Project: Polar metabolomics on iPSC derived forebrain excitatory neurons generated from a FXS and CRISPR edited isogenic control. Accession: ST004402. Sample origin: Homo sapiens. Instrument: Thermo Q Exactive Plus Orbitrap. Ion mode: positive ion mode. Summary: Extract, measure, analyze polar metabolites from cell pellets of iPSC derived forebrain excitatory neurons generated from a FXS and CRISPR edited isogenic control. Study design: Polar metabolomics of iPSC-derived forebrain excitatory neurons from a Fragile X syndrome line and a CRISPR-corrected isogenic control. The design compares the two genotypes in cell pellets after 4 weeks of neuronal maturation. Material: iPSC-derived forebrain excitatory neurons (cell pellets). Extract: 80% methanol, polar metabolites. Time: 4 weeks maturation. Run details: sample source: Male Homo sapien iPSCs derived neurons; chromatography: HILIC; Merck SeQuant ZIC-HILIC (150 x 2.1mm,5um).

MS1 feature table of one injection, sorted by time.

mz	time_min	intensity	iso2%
709.072	7.76	2.5e5	-
285.047	7.76	2.3e5	-
342.044	7.76	2.1e5	-
393.050	7.76	1.9e5	-
283.050	7.76	1.6e5	-
503.051	7.76	1.6e5	-
287.044	7.76	1.6e5	-
391.053	7.76	1.5e5	-
450.047	7.76	1.3e5	-
495.062	7.76	1.0e5	-
395.047	7.76	8.9e4	-
707.075	7.76	5.6e4	-
607.060	7.76	5.1e4	-
147.065	7.76	4.9e4	-
605.063	7.76	4.8e4	-
554.056	7.76	4.3e4	-
152.983	7.76	3.6e4	-
194.010	7.76	3.4e4	-
658.066	7.76	3.2e4	-
207.018	7.76	3.1e4	-
231.097	7.76	2.9e4	-
155.154	7.78	4.3e5	-
166.086	7.78	3.9e5	-
444.056	7.78	3.8e5	-
188.071	7.78	3.1e5	-
717.060	7.78	2.6e5	-
220.118	7.78	1.9e5	-
143.118	7.78	1.7e5	-
719.058	7.78	1.2e5	-
119.049	7.78	1.1e5	-
180.077	7.78	1.1e5	-
389.056	7.78	9.3e4	-
165.055	7.78	8.8e4	-
205.097	7.78	8.6e4	-
200.007	7.78	8.4e4	-
118.075	7.78	7.5e4	-
137.046	7.78	6.4e4	-
232.154	7.78	6.4e4	-
284.206	7.78	5.9e4	-
397.044	7.78	3.7e4	-
206.067	7.78	3.6e4	-
212.068	7.78	3.4e4	-
721.054	7.78	3.3e4	-
206.048	7.78	3.0e4	-
164.071	7.78	2.7e4	-
146.060	7.78	2.5e4	-
118.099	7.78	2.4e4	-
552.059	7.81	4.8e4	-
660.062	7.81	4.0e4	-
274.092	7.83	2.8e5	-
144.066	7.83	2.8e5	-
178.071	7.83	1.8e5	-
158.981	7.83	1.1e5	-
183.086	7.83	1.1e5	-
268.104	7.83	6.5e4	-
111.044	7.83	5.8e4	-
347.094	7.83	5.3e4	-
83.050	7.83	5.2e4	-
115.958	7.83	4.4e4	-
106.052	7.83	3.7e4	-
178.061	7.83	3.4e4	-
122.072	7.85	1.3e5	-
130.050	7.85	1.2e5	-
269.211	7.85	4.2e4	-
152.057	7.85	4.0e4	-
310.113	7.88	9.5e4	-
247.140	7.88	9.3e4	-
96.045	7.88	8.9e4	-
383.217	7.88	8.8e4	-
292.103	7.88	8.2e4	-
216.086	7.88	5.7e4	-
113.035	7.88	5.3e4	-
180.138	7.88	3.5e4	-
140.107	7.88	3.4e4	-
147.080	7.88	2.9e4	-
305.069	7.90	2.6e5	-
234.097	7.90	1.8e5	-
195.080	7.90	1.7e5	-
213.094	7.90	1.6e5	-
283.075	7.90	1.5e5	-
424.115	7.90	1.4e5	-
118.091	7.90	9.2e4	-
220.097	7.90	7.6e4	-
204.087	7.90	6.9e4	-
191.103	7.90	6.7e4	-
283.988	7.90	4.7e4	-
565.155	7.90	4.7e4	-
82.066	7.90	4.3e4	-
100.051	7.90	4.2e4	-
192.077	7.90	4.2e4	-
174.087	7.90	3.1e4	-
104.104	7.90	2.5e4	-
101.108	7.93	2.6e5	-
190.107	7.93	2.5e5	-
263.074	7.93	2.0e5	-
120.052	7.93	1.0e5	-
418.111	7.93	6.9e4	-
332.095	7.93	6.4e4	-
260.171	7.93	5.7e4	-
286.140	7.93	4.8e4	-
201.160	7.93	4.6e4	-
209.128	7.93	4.1e4	-
108.081	7.93	3.7e4	-
120.061	7.95	4.7e5	-
217.062	7.95	1.8e5	-
198.043	7.95	1.6e5	-
317.025	7.95	8.8e4	-
148.112	7.95	8.0e4	-
381.153	7.95	6.6e4	-
186.160	7.95	5.9e4	-
186.112	7.95	5.9e4	-
105.066	7.95	5.5e4	-
194.102	7.95	5.2e4	-
146.081	7.97	3.9e5	-
230.045	7.97	3.7e5	-
90.055	7.97	3.0e5	-
299.052	7.97	2.9e5	-
222.116	7.97	2.0e5	-
190.051	7.97	1.2e5	-
165.139	7.97	1.2e5	-
193.095	7.97	1.2e5	-
251.054	7.97	1.1e5	-
261.121	7.97	9.0e4	-
295.043	7.97	7.5e4	-
272.999	7.97	7.1e4	-
358.197	7.97	6.1e4	-
403.134	7.97	5.8e4	-
85.029	7.97	5.6e4	-
458.065	7.97	5.2e4	-
244.098	7.97	5.2e4	-
182.092	7.97	4.8e4	-
104.037	7.97	4.5e4	-
250.093	7.97	4.1e4	-
232.118	7.97	3.9e4	-
366.132	7.97	3.5e4	-
214.067	8.00	2.6e5	-
142.048	8.00	2.5e5	-
440.092	8.00	1.6e5	-
161.092	8.00	1.6e5	-
274.071	8.00	1.5e5	-
148.097	8.00	1.4e5	-
251.017	8.00	1.4e5	-
173.041	8.00	1.3e5	-
402.133	8.00	1.1e5	-
214.012	8.00	9.7e4	-
176.092	8.00	9.6e4	-
401.214	8.00	9.2e4	-
414.101	8.00	9.1e4	-
118.082	8.00	9.1e4	-
142.948	8.00	7.8e4	-
212.081	8.00	7.3e4	-
199.108	8.00	5.7e4	-
76.040	8.00	4.7e4	-
559.138	8.00	4.7e4	-
180.032	8.00	4.3e4	-
211.996	8.00	3.0e4	-
97.076	8.02	3.8e5	-
106.087	8.02	3.8e5	-
380.151	8.02	2.9e5	-
309.129	8.02	2.6e5	-
162.076	8.02	2.1e5	-
396.128	8.02	2.0e5	-
203.052	8.02	1.8e5	-
189.018	8.02	9.7e4	-
180.062	8.02	9.6e4	-
406.132	8.02	9.4e4	-
153.102	8.02	9.1e4	-
436.083	8.02	9.0e4	-
734.568	8.02	8.9e4	-
103.052	8.02	8.3e4	-
206.991	8.02	8.0e4	-
261.087	8.02	6.6e4	-
216.007	8.02	6.5e4	-
75.057	8.02	5.8e4	-
100.040	8.02	4.9e4	-
125.071	8.05	3.1e5	-
140.068	8.05	2.6e5	-
445.165	8.05	2.3e5	-
297.111	8.05	1.8e5	-
216.066	8.05	1.2e5	-
105.045	8.05	9.6e4	-
196.039	8.05	8.6e4	-
179.154	8.05	8.0e4	-
217.067	8.05	7.2e4	-
277.070	8.05	5.3e4	-
581.132	8.05	4.2e4	-
120.056	8.07	2.9e5	-
336.087	8.07	2.3e5	-
232.082	8.07	2.0e5	-
399.137	8.07	1.3e5	-
210.112	8.07	1.1e5	-
186.124	8.07	1.0e5	-
208.061	8.07	9.7e4	-
375.117	8.07	8.1e4	-
203.139	8.07	7.6e4	-
215.103	8.07	5.4e4	-
232.041	8.07	4.6e4	-
114.055	8.09	4.2e5	-
469.197	8.09	1.6e5	-
125.000	8.09	1.5e5	-
